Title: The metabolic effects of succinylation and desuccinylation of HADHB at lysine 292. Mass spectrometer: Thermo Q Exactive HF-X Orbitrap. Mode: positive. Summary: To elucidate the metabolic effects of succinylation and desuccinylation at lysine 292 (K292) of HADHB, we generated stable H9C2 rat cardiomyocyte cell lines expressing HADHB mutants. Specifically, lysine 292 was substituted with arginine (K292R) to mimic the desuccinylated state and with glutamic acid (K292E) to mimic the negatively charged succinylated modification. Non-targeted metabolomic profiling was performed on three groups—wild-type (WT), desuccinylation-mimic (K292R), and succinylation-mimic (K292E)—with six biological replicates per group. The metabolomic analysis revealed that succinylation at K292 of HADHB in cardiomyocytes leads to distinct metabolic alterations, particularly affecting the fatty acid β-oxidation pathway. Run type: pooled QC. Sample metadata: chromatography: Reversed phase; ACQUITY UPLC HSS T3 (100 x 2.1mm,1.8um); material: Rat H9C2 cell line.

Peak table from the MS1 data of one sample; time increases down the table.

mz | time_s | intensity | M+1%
355.514 | 181 | 1.1e6 | -
757.660 | 181 | 1.0e6 | -
146.980 | 181 | 1.0e6 | -
126.033 | 181 | 8.8e5 | -
461.256 | 181 | 7.8e5 | -
355.944 | 182 | 5.5e6 | 27
620.942 | 182 | 1.7e6 | -
594.805 | 182 | 1.6e6 | -
402.218 | 182 | 1.5e6 | -
479.268 | 182 | 1.4e6 | -
292.212 | 182 | 1.2e6 | -
112.051 | 182 | 7.3e5 | -
355.692 | 183 | 8.1e6 | 37
434.430 | 183 | 3.7e6 | -
706.084 | 183 | 3.6e6 | -
638.798 | 183 | 3.3e6 | 92
473.923 | 183 | 3.3e6 | 89
705.943 | 183 | 2.6e6 | -
823.599 | 183 | 8.9e5 | -
254.102 | 183 | 8.4e5 | -
434.030 | 183 | 9.1e6 | -
542.285 | 183 | 2.5e6 | -
542.037 | 183 | 2.4e6 | 100
434.633 | 183 | 1.3e6 | -
188.128 | 183 | 1.3e6 | -
638.323 | 183 | 9.8e5 | -
80.050 | 184 | 9.1e6 | -
433.831 | 184 | 8.3e6 | -
434.229 | 184 | 5.5e6 | -
421.751 | 184 | 3.0e6 | 62
493.705 | 184 | 2.4e6 | 62
572.291 | 184 | 1.7e6 | -
610.186 | 184 | 1.7e6 | -
255.120 | 184 | 1.4e6 | -
419.230 | 184 | 1.4e6 | -
213.110 | 184 | 1.4e6 | -
722.371 | 184 | 1.3e6 | 83
986.397 | 184 | 1.3e6 | -
376.552 | 184 | 1.2e6 | -
466.933 | 184 | 9.6e5 | -
438.442 | 184 | 8.7e5 | -
484.698 | 184 | 7.7e5 | -
156.048 | 184 | 7.5e5 | -
620.825 | 185 | 1.5e6 | -
285.668 | 185 | 1.4e6 | -
354.701 | 185 | 1.3e6 | -
429.238 | 185 | 1.1e6 | -
149.118 | 185 | 9.7e5 | -
102.092 | 186 | 4.8e6 | -
171.099 | 186 | 2.6e6 | -
549.179 | 186 | 1.8e6 | -
341.532 | 186 | 8.7e5 | -
124.040 | 186 | 8.3e5 | -
307.143 | 186 | 7.8e5 | -
243.135 | 186 | 7.5e5 | -
219.113 | 186 | 7.4e6 | 18
202.086 | 186 | 5.1e6 | -
172.133 | 186 | 4.7e6 | -
402.740 | 186 | 2.0e6 | -
614.292 | 186 | 1.4e6 | 64
160.076 | 186 | 1.1e6 | -
795.912 | 186 | 9.8e5 | -
310.114 | 186 | 8.9e5 | -
129.066 | 186 | 8.1e5 | -
171.138 | 186 | 7.2e5 | -
154.122 | 187 | 8.3e6 | 10
327.731 | 187 | 8.0e6 | 33
409.570 | 187 | 5.3e6 | 79
402.991 | 187 | 2.0e6 | -
424.748 | 187 | 1.5e6 | -
620.935 | 187 | 1.5e6 | -
705.791 | 187 | 1.4e6 | -
431.496 | 187 | 1.0e6 | -
459.740 | 187 | 9.9e5 | -
176.105 | 187 | 9.8e5 | -
481.767 | 187 | 8.9e5 | -
274.092 | 187 | 8.4e5 | -
131.053 | 187 | 8.3e5 | -
389.126 | 187 | 7.4e5 | -
438.718 | 188 | 5.0e6 | 55
502.263 | 188 | 3.9e6 | 63
502.511 | 188 | 3.2e6 | 38
366.689 | 188 | 1.1e6 | -
366.441 | 188 | 1.0e6 | 75
637.830 | 188 | 7.6e5 | -
215.126 | 189 | 4.5e6 | -
409.255 | 189 | 1.5e6 | -
714.362 | 189 | 9.2e5 | -
415.254 | 189 | 7.9e6 | 20
437.237 | 189 | 7.5e6 | 24
453.208 | 189 | 2.8e6 | -
706.375 | 189 | 1.2e6 | -
562.295 | 189 | 1.2e6 | -
239.125 | 189 | 9.4e5 | -
210.009 | 189 | 8.9e5 | -
370.678 | 189 | 7.8e5 | -
379.863 | 190 | 2.4e6 | 80
424.498 | 190 | 1.2e6 | -
193.144 | 190 | 1.1e6 | -
828.421 | 190 | 1.0e6 | -
